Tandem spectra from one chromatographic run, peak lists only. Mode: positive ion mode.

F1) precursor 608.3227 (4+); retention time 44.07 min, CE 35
515.590 5
547.643 7
575.761 52
576.543 5
596.989 3
644.108 7
686.624 3
687.291 7
692.536 2
720.223 5
729.701 83
730.394 10
757.793 3
758.466 3
761.459 3
767.466 100
768.370 3
1093.771 3
1892.788 4
1935.920 5
1946.039 2
1958.264 10
1959.502 8
1972.362 4
1975.928 59
1981.106 9
1982.093 5
1985.315 2
1986.268 6
1993.771 6
1995.092 7
1997.505 19

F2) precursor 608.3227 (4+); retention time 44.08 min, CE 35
552.352 3
575.735 19
686.810 7
729.423 16
757.905 4
761.489 4
767.180 11
1806.884 15
1820.392 4
1895.211 17
1902.770 4
1909.776 3
1919.248 5
1921.285 3
1924.299 100
1935.330 3
1943.995 7
1949.230 4
1952.537 5
1955.194 4
1956.155 4
1959.325 6
1960.416 95
1967.224 7
1970.038 13
1971.908 15
1974.036 8
1974.733 20
1980.470 13
1990.594 6
1993.245 3
1994.381 24
1995.508 15
1996.467 13
1998.161 17
1999.079 6

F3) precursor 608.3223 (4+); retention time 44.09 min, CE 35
547.585 9
575.805 46
643.826 6
686.997 7
729.662 81
757.795 4
761.597 4
767.445 100
1093.952 5
1902.685 3
1907.382 12
1912.407 3
1913.434 7
1930.484 60
1931.361 5
1933.701 6
1937.418 4
1941.514 42
1949.362 4
1951.698 23
1963.216 9
1969.508 12
1970.405 3
1974.748 4
1980.836 4
1982.069 4
1985.761 56
1987.400 4
1988.686 2
1990.192 6
1991.555 17
1992.609 13
1994.480 6
1995.259 6
1996.209 3
1998.525 16

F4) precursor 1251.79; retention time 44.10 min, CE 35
537.592 12
620.081 15
638.356 16
762.096 18
773.384 11
833.223 12
834.547 14
838.193 19
852.526 63
867.947 27
964.791 21
994.964 16
1006.662 16
1082.642 21
1088.846 18
1090.709 13
1099.750 47
1105.736 20
1117.024 44
1130.512 21
1142.146 100
1145.750 21
1153.886 20
1154.811 20
1166.177 14
1173.343 25
1184.219 12
1187.669 13
1191.777 13
1207.503 35
1213.846 20
1216.219 85
1222.328 14
1228.104 18
1232.989 35
1233.745 73

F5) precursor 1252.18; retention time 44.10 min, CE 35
638.299 7
761.967 7
852.635 9
893.663 16
927.200 4
998.341 4
1032.794 7
1059.149 4
1097.996 4
1099.998 26
1105.806 23
1135.589 4
1140.818 4
1142.508 100
1143.373 17
1155.710 5
1171.314 6
1183.790 4
1184.925 4
1191.881 13
1199.242 4
1203.225 9
1207.585 10
1208.641 4
1210.874 6
1212.304 9
1213.367 7
1216.335 88
1217.113 10
1218.962 12
1222.961 22
1231.055 5
1232.354 9
1233.580 9
1235.158 16
1237.950 8

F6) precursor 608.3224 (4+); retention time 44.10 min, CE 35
516.030 2
519.866 3
547.255 8
568.876 2
575.811 35
576.685 2
643.989 12
686.896 6
687.590 2
720.568 4
729.763 85
758.175 9
761.762 7
767.513 100
770.487 2
965.452 2
1094.294 3
1888.084 7
1902.203 7
1920.431 5
1926.161 2
1938.960 16
1941.408 20
1946.813 2
1947.777 2
1956.206 6
1962.773 18
1965.249 5
1968.415 2
1969.666 5
1985.003 10
1985.819 3
1992.341 13

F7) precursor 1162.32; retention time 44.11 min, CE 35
1055.359 94
1139.083 100

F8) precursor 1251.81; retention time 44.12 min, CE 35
443.223 14
495.348 10
617.968 17
638.525 12
744.760 13
809.442 20
834.398 29
838.458 19
840.153 8
852.460 44
853.866 7
910.840 8
928.774 22
956.540 9
1020.814 20
1100.659 10
1142.508 21
1164.028 30
1169.398 25
1173.802 12
1181.721 20
1182.986 12
1203.813 26
1211.735 14
1212.914 10
1216.432 33
1217.603 9
1221.073 28
1223.194 31
1224.194 29
1224.802 12
1226.836 15
1233.170 77
1234.433 100
1235.735 14
1238.003 14

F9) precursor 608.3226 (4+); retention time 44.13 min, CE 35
547.419 4
575.618 17
723.473 2
729.505 13
761.391 2
767.369 22
1902.058 2
1909.740 2
1917.077 3
1953.651 2
1956.246 2
1959.818 3
1960.442 3
1968.332 4
1969.548 3
1972.052 11
1984.173 8
1987.778 3
1991.738 3
1994.345 6
1995.240 5
1997.123 100
1999.890 2

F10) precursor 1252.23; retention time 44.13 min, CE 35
852.633 4
893.622 15
926.258 7
982.847 7
1018.060 4
1032.856 6
1099.508 7
1100.145 10
1106.148 20
1106.971 4
1108.086 5
1133.755 5
1142.337 78
1143.205 11
1156.077 6
1157.014 7
1189.999 6
1191.839 16
1192.806 7
1194.456 6
1197.732 6
1207.700 4
1209.303 15
1212.641 10
1213.243 9
1216.462 100
1217.690 4
1218.905 5
1219.933 9
1222.520 6
1224.193 9
1232.202 4
1233.952 4
1238.068 4
1238.817 6
1241.308 4

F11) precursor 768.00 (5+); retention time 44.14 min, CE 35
653.432 5
682.588 9
722.146 13
725.263 8
741.243 6
742.681 11
744.824 37
754.067 6
792.284 6
825.689 9
849.760 9
857.387 9
863.548 16
878.243 10
896.863 13
897.686 11
902.574 20
923.428 5
926.240 29
930.761 100
935.388 10
968.644 10
979.492 7
1011.527 13
1087.320 32
1132.882 9
1164.508 8
1170.529 21
1938.222 6
1953.120 7
1956.782 9
1964.036 11
1972.924 6
1987.746 6
1993.847 12
1996.154 13

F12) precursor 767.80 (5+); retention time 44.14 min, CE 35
688.785 5
718.929 5
722.144 5
725.183 7
741.085 5
744.779 17
754.290 6
792.124 4
811.058 5
850.008 7
857.301 7
863.443 12
878.145 6
897.089 5
902.439 9
923.582 7
926.332 33
930.747 100
932.140 4
935.341 5
968.313 6
1011.330 8
1087.210 15
1132.798 5
1170.320 9
1170.959 5
1899.862 23
1927.425 4
1960.275 8
1967.222 11
1968.661 24
1972.196 5
1983.692 5
1985.948 6
1987.012 4
1988.418 5

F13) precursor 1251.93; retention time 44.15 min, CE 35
852.556 39
853.663 11
1032.624 13
1090.525 8
1093.774 20
1100.049 15
1105.328 9
1106.401 15
1117.688 6
1136.237 7
1142.082 40
1142.913 35
1143.516 14
1147.261 6
1150.096 7
1170.469 15
1177.714 6
1179.214 8
1190.527 7
1191.766 18
1196.407 8
1203.051 12
1208.843 21
1209.833 12
1212.466 15
1213.448 6
1214.317 43
1216.192 100
1216.840 22
1217.696 11
1219.279 20
1220.109 6
1231.449 9
1233.268 46
1235.846 7
1238.092 35

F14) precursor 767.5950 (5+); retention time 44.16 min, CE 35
682.719 5
725.301 10
742.709 10
744.742 27
754.297 5
786.156 7
792.185 7
849.793 8
857.432 5
863.284 11
864.197 7
878.231 4
896.972 8
898.041 12
902.301 9
919.666 4
926.281 27
930.756 100
931.878 4
935.404 6
968.585 12
1011.507 8
1087.245 22
1132.729 4
1133.458 5
1170.323 6
1171.006 6
1864.512 4
1925.814 8
1930.541 7
1951.049 14
1961.381 5
1979.690 4
1986.814 4
1992.099 7
1998.584 19

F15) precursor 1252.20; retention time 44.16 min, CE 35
638.549 9
851.502 5
852.690 9
853.517 7
893.278 18
942.018 7
1013.715 6
1032.672 8
1044.500 5
1089.076 9
1100.197 21
1106.034 23
1112.913 5
1117.193 8
1123.362 7
1142.163 86
1142.901 34
1150.603 8
1171.707 7
1189.953 6
1192.118 20
1198.555 6
1203.503 8
1204.981 8
1207.717 20
1209.078 10
1212.642 14
1213.602 11
1216.349 100
1217.109 9
1218.616 14
1222.658 15
1223.593 7
1232.664 8
1234.189 9
1238.052 13

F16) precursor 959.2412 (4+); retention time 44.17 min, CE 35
857.243 5
863.195 5
903.638 5
907.538 3
930.576 25
934.871 4
995.205 3
1007.615 4
1011.483 4
1027.076 5
1049.501 4
1086.933 21
1132.796 8
1133.788 3
1170.675 11
1240.519 100
1876.885 9
1898.706 4
1904.152 9
1919.853 4
1940.819 18
1944.070 7
1948.868 10
1949.576 7
1954.934 4
1966.494 20
1968.673 4
1971.190 3
1972.787 12
1980.725 8
1985.116 9
1990.115 6
1991.501 16
1992.533 11
1997.296 17
1998.956 15

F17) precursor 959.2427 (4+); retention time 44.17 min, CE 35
857.306 4
863.498 3
897.194 3
902.471 4
926.321 6
930.719 20
968.437 2
1011.369 7
1049.299 3
1081.171 2
1087.082 15
1090.348 2
1132.837 10
1170.535 13
1240.596 100
1944.504 4
1964.600 5
1969.231 3
1982.491 11
1984.305 14
1986.815 3
1997.011 7
1999.141 2

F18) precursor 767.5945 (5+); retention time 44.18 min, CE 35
722.211 9
725.267 8
731.682 6
742.488 8
744.802 29
754.280 5
792.021 6
825.744 4
857.315 6
863.526 14
878.206 10
896.958 6
898.229 4
902.463 11
923.553 6
924.170 4
926.364 28
930.775 100
932.715 5
935.511 7
968.527 8
1011.523 12
1087.280 16
1118.783 6
1126.986 4
1133.104 6
1170.416 10
1171.179 4
1785.269 8
1937.365 5
1941.571 14
1963.485 5
1964.412 5
1985.423 4
1990.324 6
1994.593 12

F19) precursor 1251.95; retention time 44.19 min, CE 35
431.423 28
452.873 34
550.212 14
638.380 26
756.256 26
852.794 29
853.522 18
893.272 46
912.627 44
915.129 18
999.332 20
1041.099 41
1061.255 28
1062.746 15
1094.143 32
1100.475 14
1119.494 22
1137.043 45
1142.327 100
1157.744 24
1170.834 23
1179.551 40
1187.719 33
1188.655 15
1192.182 27
1207.399 87
1208.806 64
1215.559 20
1216.505 31
1223.011 70
1223.844 39
1224.475 25
1233.665 23
1234.839 25
1235.870 15
1237.738 50

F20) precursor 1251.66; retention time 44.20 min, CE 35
638.200 18
734.069 11
761.912 15
833.982 28
835.408 9
837.892 28
846.462 14
852.550 41
853.698 41
945.052 9
1014.071 27
1023.010 18
1033.917 16
1086.776 9
1099.867 11
1111.125 21
1118.291 18
1123.009 12
1142.232 80
1142.878 8
1145.553 19
1170.107 9
1179.721 9
1184.967 14
1188.014 17
1191.778 12
1198.250 10
1206.795 22
1211.825 14
1216.333 62
1223.308 46
1224.230 11
1232.963 10
1234.590 22
1235.869 9
1238.125 100

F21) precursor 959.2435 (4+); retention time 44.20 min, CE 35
863.404 3
897.089 4
902.439 7
923.735 2
926.387 9
930.633 35
935.501 2
993.464 2
1011.466 10
1020.076 3
1049.428 3
1078.840 3
1087.101 19
1127.101 2
1132.771 11
1170.604 17
1240.551 100
1243.437 3
1925.034 7
1935.754 3
1939.371 4
1940.844 2
1963.923 3
1966.675 6
1971.119 6
1973.542 2
1978.654 15
1993.536 5
1995.462 3
1996.272 3

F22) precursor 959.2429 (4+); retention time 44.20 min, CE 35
863.281 6
897.129 5
899.516 3
902.359 6
926.219 8
930.536 29
931.704 4
935.473 4
939.908 3
1011.320 9
1016.233 4
1021.312 3
1042.886 4
1081.146 3
1087.050 21
1094.188 3
1104.817 3
1132.829 14
1170.575 20
1240.496 100
1242.587 3
1864.118 8
1913.484 10
1930.579 4
1940.352 9
1946.244 8
1950.831 5
1959.278 6
1966.565 9
1979.620 8
1981.894 11
1990.937 3
1994.972 4
1995.904 8
1998.455 8
1999.192 6

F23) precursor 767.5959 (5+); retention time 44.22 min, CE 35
653.185 3
722.165 4
725.165 6
742.450 5
744.639 28
754.140 7
791.834 7
821.225 3
825.648 7
849.682 5
857.562 5
863.384 12
878.210 10
896.912 4
897.875 5
902.221 5
923.638 6
926.292 21
930.670 100
932.125 4
935.271 4
968.413 12
1011.222 11
1049.411 5
1081.197 4
1087.096 17
1132.703 7
1170.584 11
1877.378 13
1946.423 16
1974.995 3
1985.978 3
1989.001 6
1992.079 4
1995.643 10
1998.747 6

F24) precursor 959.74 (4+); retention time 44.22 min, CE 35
792.238 2
857.341 3
863.122 5
863.794 5
894.696 4
897.054 4
902.251 7
923.627 3
926.298 4
930.701 36
935.554 4
968.433 3
1011.364 10
1018.785 2
1029.414 2
1049.488 4
1065.848 3
1087.082 17
1132.620 9
1133.294 4
1164.582 2
1170.499 15
1240.582 100
1871.334 4
1909.143 6
1915.084 2
1929.890 7
1948.581 4
1950.056 2
1967.396 3
1970.291 3
1978.814 2
1983.704 3
1991.083 10
1993.797 6
1999.874 21

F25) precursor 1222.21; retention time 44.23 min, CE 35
440.023 12
441.979 17
565.986 20
626.455 3
666.306 3
667.255 8
752.555 17
758.099 19
766.013 6
778.101 16
778.992 5
862.548 6
866.073 4
867.070 13
871.171 11
878.071 34
879.196 21
889.814 16
941.420 7
978.283 55
990.168 74
990.923 53
1029.017 36
1070.057 12
1090.050 25
1091.176 34
1129.061 20
1131.690 5
1169.020 30
1175.212 30
1190.027 6
1195.701 4
1207.043 100

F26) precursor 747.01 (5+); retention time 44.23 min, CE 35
460.859 12
496.380 8
587.446 5
660.350 5
660.958 19
671.269 4
676.570 5
677.741 3
685.526 59
686.190 7
693.033 5
703.374 100
704.647 8
730.644 3
782.554 6
831.670 18
845.778 3
871.520 5
880.866 51
913.916 63
920.536 52
921.490 14
937.630 67
991.586 9
1018.781 4
1926.584 17
1941.859 6
1953.483 6
1959.285 4
1960.137 23
1981.084 4
1983.784 4
1986.883 10
1989.636 4
1996.082 5
1997.198 39

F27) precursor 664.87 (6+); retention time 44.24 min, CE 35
461.021 35
496.367 17
579.287 9
599.449 75
613.482 100
650.717 29
676.306 12
687.297 27
717.165 22
724.027 47
739.716 11
748.910 77
766.590 77
827.633 9
867.038 10
916.314 47
920.619 53
921.589 16
965.273 52
998.054 12
998.685 15
1879.352 50
1939.596 16
1950.392 9
1961.310 14
1962.464 10
1963.371 9
1967.817 20
1971.017 17
1972.726 13
1977.670 34
1978.925 9
1980.476 66
1989.123 23
1993.835 46
1999.362 74

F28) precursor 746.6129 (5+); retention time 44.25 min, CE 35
460.961 13
496.401 6
587.250 5
623.944 4
653.726 5
660.740 18
676.506 4
678.374 4
681.342 3
685.623 60
692.953 3
703.378 100
721.179 4
782.852 15
823.366 3
831.863 22
880.819 47
882.626 6
908.147 3
913.967 48
920.514 43
921.567 14
937.563 76
991.647 5
1018.780 5
1827.209 4
1850.881 5
1892.883 3
1938.809 4
1944.544 7
1960.063 6
1961.014 6
1975.359 11
1988.029 3
1992.033 7
1999.615 4

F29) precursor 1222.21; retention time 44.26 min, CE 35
624.238 26
655.112 22
667.049 6
739.721 9
752.608 16
765.950 12
846.661 14
879.030 26
890.053 32
928.187 22
954.686 14
976.061 11
977.956 3
979.004 15
989.888 23
991.079 14
1017.258 4
1029.541 4
1032.272 25
1090.028 100
1091.257 34
1101.704 13
1164.251 20
1174.717 18
1178.515 7
1204.974 11
1205.623 19

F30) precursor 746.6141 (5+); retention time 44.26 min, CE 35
461.034 14
496.613 7
587.520 5
624.181 5
660.826 25
676.423 5
678.852 4
685.719 51
693.171 8
703.435 100
782.683 7
831.804 15
832.459 6
871.512 3
880.940 34
882.877 5
895.108 7
913.962 47
914.742 4
920.543 36
921.547 19
937.698 83
991.525 5
1877.035 4
1926.502 5
1941.405 4
1944.235 9
1950.607 13
1959.992 8
1963.670 12
1971.802 50
1975.273 7
1983.432 18
1989.581 8
1996.722 5
1998.786 8

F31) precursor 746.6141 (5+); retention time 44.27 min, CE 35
460.862 10
623.795 7
653.494 6
660.778 20
671.408 8
676.490 7
685.488 63
686.629 6
703.247 100
721.376 5
764.461 10
782.723 20
831.788 19
880.822 37
913.840 49
920.523 60
921.661 14
937.439 78
991.586 7
1019.039 7
1888.513 13
1914.464 7
1943.437 6
1949.516 12
1953.145 9
1958.631 8
1961.205 6
1972.645 26
1975.854 8
1978.429 12
1983.302 6
1984.670 26
1985.818 15
1986.633 9
1988.111 8
1993.389 10

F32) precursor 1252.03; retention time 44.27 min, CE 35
610.619 6
638.192 8
761.833 5
781.690 5
835.630 6
851.644 6
852.562 16
853.590 13
868.357 5
893.364 14
1032.704 5
1099.687 18
1100.727 5
1105.685 10
1142.264 57
1142.896 18
1145.206 9
1152.723 5
1169.368 6
1173.203 7
1178.679 6
1180.263 7
1185.082 5
1189.685 11
1191.500 7
1198.684 5
1202.964 13
1207.424 13
1208.931 7
1210.872 15
1216.284 100
1216.961 14
1222.653 15
1224.478 12
1234.036 18
1238.008 21

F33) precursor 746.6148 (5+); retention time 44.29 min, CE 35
460.857 8
496.512 4
498.496 2
587.363 3
624.152 5
653.609 2
660.715 10
671.634 2
676.464 3
685.510 42
703.311 100
704.296 3
705.207 2
782.756 4
831.761 14
845.737 5
880.725 19
881.394 5
882.523 11
901.254 3
913.802 34
914.633 2
920.552 42
921.558 12
937.521 52
991.579 5
1779.578 5
1894.130 2
1940.804 4
1976.694 4
1983.003 6
1987.163 4
1988.683 9
1992.013 2
1997.475 6
1999.805 2

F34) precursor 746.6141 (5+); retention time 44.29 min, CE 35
460.956 18
496.555 8
587.297 7
624.055 5
653.496 9
660.870 23
676.416 12
685.546 82
703.366 100
704.229 7
730.799 4
782.787 5
831.826 18
871.392 6
880.920 51
882.506 5
894.770 4
913.897 53
920.499 52
921.526 13
922.649 5
937.530 95
991.529 10
1018.880 3
1090.671 3
1926.128 4
1931.052 6
1932.432 5
1959.282 11
1964.644 7
1968.562 7
1974.021 4
1977.938 12
1984.887 8
1989.952 13
1991.822 6

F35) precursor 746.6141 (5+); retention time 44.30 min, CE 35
460.977 12
496.552 5
545.997 3
587.405 5
624.385 3
653.775 4
660.996 13
676.496 4
685.720 65
693.224 4
703.477 100
730.258 4
731.012 5
782.771 14
831.862 18
845.632 3
871.312 3
880.893 53
882.804 6
913.935 52
918.439 3
920.499 43
921.497 20
937.262 28
937.898 44
991.624 9
1903.731 14
1906.237 11
1938.959 4
1940.774 5
1969.571 3
1975.152 5
1978.011 35
1990.566 8
1991.953 6
1995.838 5

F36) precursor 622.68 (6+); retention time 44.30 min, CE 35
339.008 39
460.924 19
465.628 34
498.481 60
568.536 23
603.243 18
659.401 18
671.278 16
676.516 41
681.518 13
685.599 45
686.590 17
693.408 13
698.025 18
703.013 33
703.676 52
746.951 20
757.660 37
758.369 23
880.973 32
914.146 26
920.577 19
937.440 39
1911.714 72
1934.530 100
1937.853 12
1944.850 21
1948.627 13
1956.896 87
1972.065 45
1976.472 15
1989.129 19
1991.035 29
1992.346 32
1996.389 46
1998.138 35

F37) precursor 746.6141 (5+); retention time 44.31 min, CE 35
461.094 16
496.235 4
496.939 3
587.271 4
624.007 4
653.750 8
660.949 23
671.496 3
676.427 9
677.531 3
678.731 3
685.706 84
686.881 3
693.198 3
703.523 100
704.602 3
721.372 3
782.777 15
831.817 17
832.452 8
871.329 3
880.951 31
907.878 2
913.525 12
914.279 39
920.549 42
921.548 19
922.535 5
937.770 82
991.557 5
992.688 3
1965.668 2
1972.638 2
1980.650 4
1996.412 3
1999.057 20

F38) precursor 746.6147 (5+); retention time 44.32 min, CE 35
460.946 8
660.815 14
676.470 5
685.508 39
703.302 100
725.200 8
783.011 5
831.707 21
871.413 7
880.833 25
882.354 4
895.080 3
901.643 4
913.800 45
920.483 33
921.472 8
937.437 52
938.126 4
991.750 5
1019.121 9
1806.265 11
1809.966 9
1915.308 4
1945.848 35
1951.547 9
1961.296 4
1963.277 7
1971.793 4
1984.341 4
1985.085 6
1989.855 4
1991.857 11
1993.630 4
1995.104 25
1996.248 3
1999.545 4

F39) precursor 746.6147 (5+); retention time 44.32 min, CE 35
460.929 19
496.323 8
587.358 5
624.274 6
653.640 4
660.867 20
676.434 10
685.644 74
686.605 5
703.464 100
731.163 4
782.855 9
831.839 22
832.684 3
846.125 4
871.349 4
880.857 45
881.833 4
882.663 6
913.972 44
914.768 3
920.559 43
921.607 13
922.539 4
937.674 81
991.621 6
1826.725 3
1947.132 4
1950.965 4
1957.735 4
1970.841 6
1976.365 9
1982.489 6
1993.470 32
1996.661 82
1998.628 8

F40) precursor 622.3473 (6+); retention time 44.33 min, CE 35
338.899 38
422.506 25
460.987 39
465.643 26
498.418 75
536.349 70
568.488 53
603.048 18
659.653 20
660.790 43
676.456 75
677.439 19
685.462 100
686.226 21
698.559 19
699.383 21
703.378 92
746.436 23
747.109 31
757.883 35
764.433 23
881.160 44
895.280 18
913.882 75
920.631 27
921.675 18
937.713 63
1935.409 49
1939.701 80
1966.697 87
1979.418 39
1987.435 35
1988.566 100
1990.002 20
1991.811 45
1998.789 68

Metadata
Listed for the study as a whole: food metagenome, blank sample
MS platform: LTQ-FT (Thermo Fisher Scientific)
Sample: food: Liquid milk; organism: food metagenome
Study: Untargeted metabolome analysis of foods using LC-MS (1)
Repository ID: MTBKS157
